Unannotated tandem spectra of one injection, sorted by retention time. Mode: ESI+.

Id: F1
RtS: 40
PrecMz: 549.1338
mzs: [251.0330,212.8537,236.0803,208.9730,209.0069,198.1227,231.9882,154.1328,175.1196,214.8507,233.9871,405.8695,294.9523,376.9260,210.0086,352.0060,222.9870,252.0369,294.9657,298.9920,334.9911,213.0704,199.1295,418.9417,400.9357,183.9609,251.0595,223.0187]
intensities: [100,89,82,77,54,52,44,34,33,25,21,18,17,16,15,14,14,13,13,13,13,13,12,12,12,12,11,11]

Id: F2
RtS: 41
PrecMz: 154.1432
mzs: [95.0600,110.0711,137.0952,93.0455,83.0615,122.0721,96.0637,81.0431,82.0512,152.1173]
intensities: [100,93,27,17,13,10,9,6,5,4]

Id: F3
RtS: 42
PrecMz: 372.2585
mzs: [198.1227,175.1194,199.1279,282.1414,282.1291,110.0697,131.0565,224.0682,201.0919,285.8957,226.0773,134.0296,116.0816,238.9448,113.0699,148.1109,95.0593,95.0713,181.0736,333.0006,110.0786,248.0841,315.1122,134.0208,162.0856,232.9791,355.1464,147.0769]
intensities: [100,52,39,30,24,22,22,21,20,16,15,14,14,14,13,13,12,12,12,12,12,12,12,11,11,11,11,11]

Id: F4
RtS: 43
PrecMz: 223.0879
mzs: [88.0225,134.0269,104.1075,121.0629,91.0533,158.0847,206.1009,134.0491,89.0174,100.0761,92.0610,165.0537,135.0293,86.1105,85.0243,91.0693,146.0816,204.0480,104.0661]
intensities: [100,97,41,9,8,8,8,8,6,5,5,5,5,5,4,4,4,4,4]

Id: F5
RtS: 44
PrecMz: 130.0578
mzs: [84.0444,85.0473,86.0602,85.0271]
intensities: [100,10,9,5]

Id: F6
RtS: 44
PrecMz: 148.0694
mzs: [84.0447,130.0501,102.0549,85.0484]
intensities: [100,16,12,5]

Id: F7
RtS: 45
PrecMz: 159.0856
mzs: [113.0706,103.0384,83.0605,84.0444,114.0742,85.0282,96.0453,102.0915,114.0555,98.0588,98.9847,86.0601]
intensities: [100,33,26,11,11,11,8,8,6,5,5,4]

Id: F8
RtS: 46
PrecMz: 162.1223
mzs: [103.0388,102.0906,85.0284,160.0962,104.0408,98.0595,121.0487]
intensities: [100,61,44,10,9,8,5]

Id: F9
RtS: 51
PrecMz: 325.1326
mzs: [85.0278,145.0486,127.0400,97.0272,109.0326,163.0603,162.0741,180.0656,244.0621,116.0693,143.0821,91.0395,183.0794,162.1137,218.1020,244.0762,262.1692,224.0880,140.0433,156.0677,260.8596,290.1225,128.0387,234.7607,99.0511,201.0958,227.1096,204.0939]
intensities: [100,43,37,20,18,18,12,11,10,9,9,8,8,8,6,6,6,6,6,5,5,5,5,5,5,5,5,5]

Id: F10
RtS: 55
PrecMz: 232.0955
mzs: [186.0768,172.0603,187.0790,186.0994,140.0717,144.0639,127.0334,168.0656,142.0860,96.0799,126.0548]
intensities: [100,36,13,7,7,6,5,5,4,4,4]

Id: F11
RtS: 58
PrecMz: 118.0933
mzs: [96.5427,74.6230]
intensities: [100,16]

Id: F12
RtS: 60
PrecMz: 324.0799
mzs: [112.0502,224.9680,203.9718,206.9614,223.9642,205.9540,205.9853,232.9734,277.9739,306.1206,177.9588,151.9804,260.9672,102.9468,162.9691,205.9882,134.9742,152.9861,231.9651,100.9672,145.0512,153.9561,177.9494,134.9856,175.9389,97.0288,162.0769,216.9738]
intensities: [100,33,26,24,24,22,21,20,20,19,18,17,16,15,15,15,15,15,13,12,12,11,11,10,10,9,9,9]

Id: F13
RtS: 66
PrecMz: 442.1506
mzs: [118.0865,97.0287,325.0422,397.1543,213.0148,379.1424,398.1574,119.0886]
intensities: [100,47,30,16,7,6,5,5]

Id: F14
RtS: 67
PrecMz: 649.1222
mzs: [325.0439,97.0289,326.0435,98.0332,213.0092,326.0756]
intensities: [100,48,14,8,6,4]

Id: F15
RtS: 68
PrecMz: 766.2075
mzs: [442.1226,325.0415,649.0719,118.0855,97.0276,443.1227,441.1468,119.0901,650.0876,379.1482,227.0616,326.0473,213.0191,325.0819,397.1586,443.1441,442.2091,442.1924,649.1342,396.1928]
intensities: [100,52,47,43,41,21,20,11,11,10,7,7,7,6,6,6,5,5,5,4]

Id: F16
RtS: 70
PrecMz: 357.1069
mzs: [313.0952,295.0856,227.0123,113.0163,313.1217,312.1388,254.0638,296.0913,209.0059,315.0976,295.1256,118.0846,313.1432,168.0580,314.0970,208.9951,141.0102,109.0764,141.0181,201.0928,268.0751,240.0073,145.0706,297.1050,253.0644,146.0806,279.0977,297.0892]
intensities: [100,50,18,15,14,14,13,12,12,11,11,11,11,9,9,8,8,7,7,7,7,7,6,6,5,5,5,5]

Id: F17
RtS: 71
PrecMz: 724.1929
mzs: [136.0625,199.1049,428.0317,219.0988,724.1851,216.0979,348.0678,173.0891,542.0748,286.1390,375.9274,381.1754,597.1888,334.1049,577.0335,236.9942,256.0875,345.1437,378.0794,384.9265,189.1207,204.0852,219.1115,243.1396,232.0804,373.1367,168.0665,184.0645]
intensities: [100,78,67,46,41,37,35,34,28,23,23,23,22,21,20,20,20,20,20,20,19,19,19,19,18,18,18,18]

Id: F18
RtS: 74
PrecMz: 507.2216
mzs: [183.0870,325.0481,129.0541,162.0252,165.0733,143.1179,97.0261,199.0711,378.1240,304.0184,138.0540,147.0639,493.1997,94.0634,392.1230,428.0815,178.0541,178.0745,190.1262,261.0500,264.1260,347.1146,374.2020,429.0290,126.0562,145.0252,197.0632,224.1227]
intensities: [100,19,16,10,10,10,10,10,10,9,9,9,9,9,9,9,8,8,8,8,8,8,8,8,8,8,8,8]

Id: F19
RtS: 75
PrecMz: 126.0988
mzs: [84.0808,124.0392,80.0474,85.0850,124.0618,124.0857,103.9475,108.0435,99.8603,84.1121]
intensities: [100,87,19,16,14,13,13,12,10,4]

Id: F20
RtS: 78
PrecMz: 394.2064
mzs: [310.1426,358.1620,169.0965,124.0789,256.0784,213.0909,376.1684,86.0638,311.1368,198.0747,189.1260,97.0289,358.1387,340.1560,213.0793,149.0223,199.0777,220.0628,113.0358,186.0763,213.1099,153.0569,164.0678,377.1497,359.1648,341.1664,378.1508,208.0847]
intensities: [100,59,50,43,37,35,35,25,23,22,22,21,20,20,19,17,16,16,16,15,15,14,14,13,13,12,12,12]

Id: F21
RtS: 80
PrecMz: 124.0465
mzs: [80.0500,78.0338,96.0439,79.0394,81.0545,79.0453,122.0225]
intensities: [100,57,30,6,5,4,4]

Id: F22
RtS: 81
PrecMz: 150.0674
mzs: [104.0524,133.0322,87.0262,102.0553,105.0558,105.0021,84.0425,105.0373,89.0246,90.0386,117.0038,134.0310,135.0275]
intensities: [100,88,41,38,16,14,9,7,7,7,6,5,5]

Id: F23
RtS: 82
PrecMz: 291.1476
mzs: [175.1169,143.0795,210.0868,166.0847,205.9746,201.1001,230.0677,205.0836,275.1150,97.0472,87.0491,164.0796,173.0827,202.0956,161.0834,215.9866,228.0934,238.0842,256.1096,104.0521,127.0567,169.0662,102.0907,148.9953,183.9441,197.0632,110.0914,134.0650]
intensities: [100,18,16,16,15,14,13,10,10,9,9,9,9,9,9,9,9,9,9,9,9,9,8,8,8,8,8,8]

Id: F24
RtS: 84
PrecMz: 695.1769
mzs: [348.0713,136.0616,349.0748,348.1122]
intensities: [100,35,13,5]

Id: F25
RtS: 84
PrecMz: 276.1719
mzs: [176.9860,129.1012,195.1128,100.0767,112.0748,258.1476,194.9910,136.0763,240.1298,203.0002,158.9771,213.1214,177.0175,205.0146,200.0933,259.1405,84.0813,153.9578,196.1167,241.1276,147.1121,219.0548,171.0343,178.9979,182.0834,241.1148,101.0810,137.0701]
intensities: [100,53,51,37,28,28,25,23,22,21,18,18,15,15,11,11,10,10,10,10,10,9,9,9,9,9,8,8]

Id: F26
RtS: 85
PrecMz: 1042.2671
mzs: [348.0700,695.1338,349.0734,696.1338,696.1434,136.0618]
intensities: [100,22,11,7,5,5]

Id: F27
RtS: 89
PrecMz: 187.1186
mzs: [172.0961,87.0441,84.0449,121.9734,142.0778,163.0576,165.0320,169.1020,131.9535,131.9764,126.1060,163.0674,129.1149,170.0849,152.0699,86.0650,150.9562,108.9571,122.0596,159.9663,148.9635,86.0352,154.0832,86.0579,138.0900,133.0003,108.8820,112.0759]
intensities: [100,51,38,30,27,26,26,24,22,22,21,21,21,21,20,19,19,18,18,18,17,16,16,15,15,13,10,10]

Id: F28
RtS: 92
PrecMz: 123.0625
mzs: [80.0495,96.0437,78.0328,106.0290,78.0400,81.0524]
intensities: [100,21,14,10,6,6]

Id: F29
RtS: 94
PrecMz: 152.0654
mzs: [122.0884,137.0898,135.0239,134.0580,123.0952,77.0371,135.0417,122.1273]
intensities: [100,100,94,84,81,74,71,45]

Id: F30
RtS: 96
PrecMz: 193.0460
mzs: [139.0029,129.0176,111.0082,157.0151,135.0453,87.0083,107.0496,130.0199,138.0664,87.0258,116.0025,173.0746]
intensities: [100,98,65,30,17,11,7,6,6,5,5,4]

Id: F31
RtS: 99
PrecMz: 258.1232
mzs: [84.0442,130.0494,241.0799,129.0665,84.0537,176.9864,223.0698,212.1053,147.0758,195.0819,213.0830,167.0791,131.0537,195.0698,104.1075,195.0976,224.0771,159.0738,174.9900,194.9902,184.0790,167.0677]
intensities: [100,91,33,32,19,18,14,10,9,9,8,7,7,6,6,6,5,5,5,5,4,4]

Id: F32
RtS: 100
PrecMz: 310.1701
mzs: [121.0777,250.1196,232.1066,238.1160,84.0415,104.0517,232.1245,92.0492,147.0553,175.0848,187.0874,220.1077,308.1230,121.0978,91.0546,130.0496,94.0687,122.0893,233.1158,233.0795,172.0871,257.0438,233.0900,198.0077,121.0183,144.1049,123.0493,164.0854]
intensities: [100,72,42,36,17,16,15,14,13,13,12,12,12,11,11,9,8,8,8,7,6,6,5,5,5,5,5,5]

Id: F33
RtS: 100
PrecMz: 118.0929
mzs: [88.9302,109.8731,110.9072]
intensities: [100,37,37]

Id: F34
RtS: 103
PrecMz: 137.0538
mzs: [110.0351,119.0358,94.0400,110.0589,92.0235,111.0355,120.0324,92.0404,93.9803,119.0777,122.0562,120.0436,93.0078]
intensities: [100,94,54,10,9,8,6,6,6,5,5,4,4]

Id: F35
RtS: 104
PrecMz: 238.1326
mzs: [192.0686,176.9837,193.0906,106.9879,113.0781,122.9084,236.1677,194.0405,153.9559,78.0427,166.1075,188.0989,136.1236,179.0625,190.9989,147.1028,152.9962,136.9518,177.9928,202.0259,225.0059,84.0419,116.9690,162.0544,136.1147,168.1240,196.9278,104.8782]
intensities: [100,81,49,43,43,43,43,41,40,37,37,37,36,36,35,32,32,31,31,31,31,29,29,29,28,28,28,27]

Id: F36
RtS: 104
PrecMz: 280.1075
mzs: [152.0325,149.0228,170.0416,176.9842,219.0589,218.0683,135.9462,172.0592,130.0507,190.0219,190.0578,165.9889,195.9991,153.9701,178.9987,262.1267,154.9680,153.9559,197.0101,84.0396,158.9773,206.0163,123.0527,114.9825,107.9941,148.0885,153.0727,119.9446]
intensities: [100,76,28,27,24,17,15,14,12,10,10,9,9,9,9,9,8,8,8,8,8,7,6,6,5,5,5,5]

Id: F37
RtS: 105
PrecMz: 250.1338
mzs: [121.0757,232.1064,130.0517,186.1009,233.1078,233.0909,84.0439,187.0889,162.0348,89.0381,104.0506,106.0614,204.1049,135.0579,106.0584,122.0593,91.0525,191.9979,81.0479,107.0489]
intensities: [100,43,21,20,19,19,18,15,11,10,10,7,7,6,5,4,4,4,4,4]

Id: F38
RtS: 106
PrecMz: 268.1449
mzs: [121.0757,94.0648,232.1093,122.0604,123.0674,130.0498,84.0439,250.1185,187.0858,122.0777,233.0909,137.0452,233.1115,106.0645,104.0499,95.0680,109.0748,232.1335,175.0860,93.0560,91.0535,139.0876,205.0948]
intensities: [100,79,52,30,30,28,21,14,14,13,13,12,11,10,10,7,7,6,6,5,5,4,4]

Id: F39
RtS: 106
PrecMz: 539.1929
mzs: [250.1169,412.0909,271.0782,273.0696,268.1324,253.9498,227.0643,428.1084,319.0684,121.0783,255.0974,410.1001,299.9675,299.9536,397.9703,250.1038,94.0649,225.0763,413.0958,337.9910,269.1352,84.0442,228.0680,251.1269,252.1173,233.1099,281.9568,344.9719]
intensities: [100,100,81,72,65,57,54,49,47,38,36,36,34,28,27,25,25,24,24,21,20,20,19,19,19,19,19,18]

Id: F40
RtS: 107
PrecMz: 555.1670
mzs: [268.1261,428.0125,204.0164,250.1171,173.9826,313.0128,290.1328,416.0124,226.0030,315.0425,286.0365,427.9958,444.1003,289.9922,234.9764,444.0767,271.9825,190.9904,160.9746,333.0551,315.0575,188.9766,254.0011,186.0048,426.0880,428.1190,84.0402,140.0009]
intensities: [100,68,56,53,43,43,41,41,41,37,34,34,33,31,31,29,28,28,28,27,26,25,24,23,23,23,22,21]

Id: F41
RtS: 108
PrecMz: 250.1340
mzs: [121.0761,232.1100,233.0910,130.0492,84.0448,233.1175,186.1079,106.0661,187.0874,89.0384,91.0549,135.0550,122.0822,104.0516,188.0945,234.0906,118.0642,145.0750,90.0448,248.1045]
intensities: [100,50,26,18,14,12,11,10,10,9,7,7,6,6,6,5,5,5,4,4]

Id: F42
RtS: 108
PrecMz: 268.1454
mzs: [121.0762,94.0647,232.1082,122.0606,123.0678,84.0443,130.0500,250.1185,106.0649,233.0911,104.0493,122.0795,233.1110,187.0874,139.0872,175.0861,93.0576,95.0681]
intensities: [100,67,51,34,27,25,24,14,13,13,13,12,11,10,8,7,5,5]

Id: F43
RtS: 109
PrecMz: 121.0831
mzs: [104.0479,91.0538,94.0605,94.0753,81.0283,104.0645,95.0489,92.0595,93.0654,78.0400,78.0467,102.0304]
intensities: [100,99,34,21,18,18,17,16,15,14,14,13]

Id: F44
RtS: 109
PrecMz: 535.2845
mzs: [250.1187,268.1296,121.0759,232.1062,94.0650,251.1209,269.1336,84.0440,122.0619,123.0675,130.0506,233.0871]
intensities: [100,95,28,23,13,9,7,7,5,5,5,4]

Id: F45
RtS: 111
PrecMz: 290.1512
mzs: [224.9723,215.1044,170.0820,161.0942,246.9892,148.9897,183.0817,144.0668,238.0679,96.0784,187.0740,84.0433,247.9823,272.0992,188.9628,117.1114,247.0170,256.0826,130.0123,274.1313,152.0340,159.1135,227.9847,108.0482,119.0176,131.9799,161.0679,156.0791]
intensities: [100,83,81,72,50,48,46,41,39,33,33,31,30,26,24,23,23,23,22,22,21,21,21,21,21,21,21,20]

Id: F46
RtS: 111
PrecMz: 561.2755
mzs: [250.1185,268.1291,232.1080,121.0766,269.1312,94.0655,251.1244,268.1596,122.0599,122.0796,232.1328,123.0646,130.0521,205.0941,122.0820,187.0807,252.1151,250.1660,270.1354,122.0764,234.1031]
intensities: [100,92,32,22,16,12,11,9,7,6,6,5,5,5,5,5,5,5,5,4,4]

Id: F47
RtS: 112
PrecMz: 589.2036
mzs: [248.1089,251.1192,250.1192,553.1432,121.0760,232.1068,421.1089,268.1341,306.0511,552.1548,258.0445,568.1431,268.1496,554.1693,300.1497,554.1350,570.1517,503.9908,193.9936,280.0937,296.0135,324.1075,458.0899,230.1023,292.0420,490.5785,152.0642,194.0085]
intensities: [100,91,70,68,51,44,44,41,40,39,37,35,34,34,33,32,32,31,29,28,28,28,28,28,28,28,27,27]

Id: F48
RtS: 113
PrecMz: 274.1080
mzs: [97.0276,130.0495,192.0644,238.0673,256.0816,238.0832,164.0699,154.0500,176.9874,84.0448,158.9726,226.0691,192.0806,239.1125,142.0464,81.0345,131.0514,236.0395,272.1280,194.0820,98.0330,121.0992,221.0088,104.9801,156.0772,164.0894,210.9542,113.9768]
intensities: [100,91,80,64,53,46,43,38,38,36,33,33,20,15,14,13,13,13,12,11,10,8,8,8,8,8,8,8]

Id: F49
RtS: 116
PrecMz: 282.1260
mzs: [130.0486,175.0858,136.0396,219.0764,153.0654,137.0505,120.0457,84.0454,108.0450,280.0963,118.9409,135.0546,135.9443,220.0793,132.0679,148.9859,92.0477,129.0548,202.0486,147.0880,153.9558,255.0128,109.0752,175.1114,131.0625,247.0724,136.0603,95.0817]
intensities: [100,61,50,49,36,36,34,34,30,30,26,20,15,14,13,12,11,11,11,10,10,10,10,10,10,10,9,8]

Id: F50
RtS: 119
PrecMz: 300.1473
mzs: [129.0545,147.0672,145.0535,85.0325,145.0453,97.0275,165.0742,85.0257,101.0232,247.0782,229.0654,247.0871,163.0556,83.0477,85.0427,147.0527,193.9339,101.0662,214.0404,248.2576,179.9732,91.0400,122.0562,128.0404,92.0668,121.0790,201.9932,256.0973]
intensities: [100,79,71,66,57,57,53,46,42,41,38,38,26,25,22,22,22,20,20,20,20,19,19,19,18,18,18,18]

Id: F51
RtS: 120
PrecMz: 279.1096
mzs: [149.0255,176.9839,153.9567,219.0558,179.0033,136.9505,135.9466,158.9726,121.0291,238.0526,118.9461,202.9950,133.0192,195.9994,171.0385,150.0266,130.9775,162.9747,173.0509,125.9632,130.0488,177.9947,236.0336,90.9496,201.0458,199.9997,205.0178,194.9923]
intensities: [100,64,41,36,30,24,24,19,19,19,18,14,13,12,12,11,10,10,10,10,10,10,10,9,9,8,8,8]
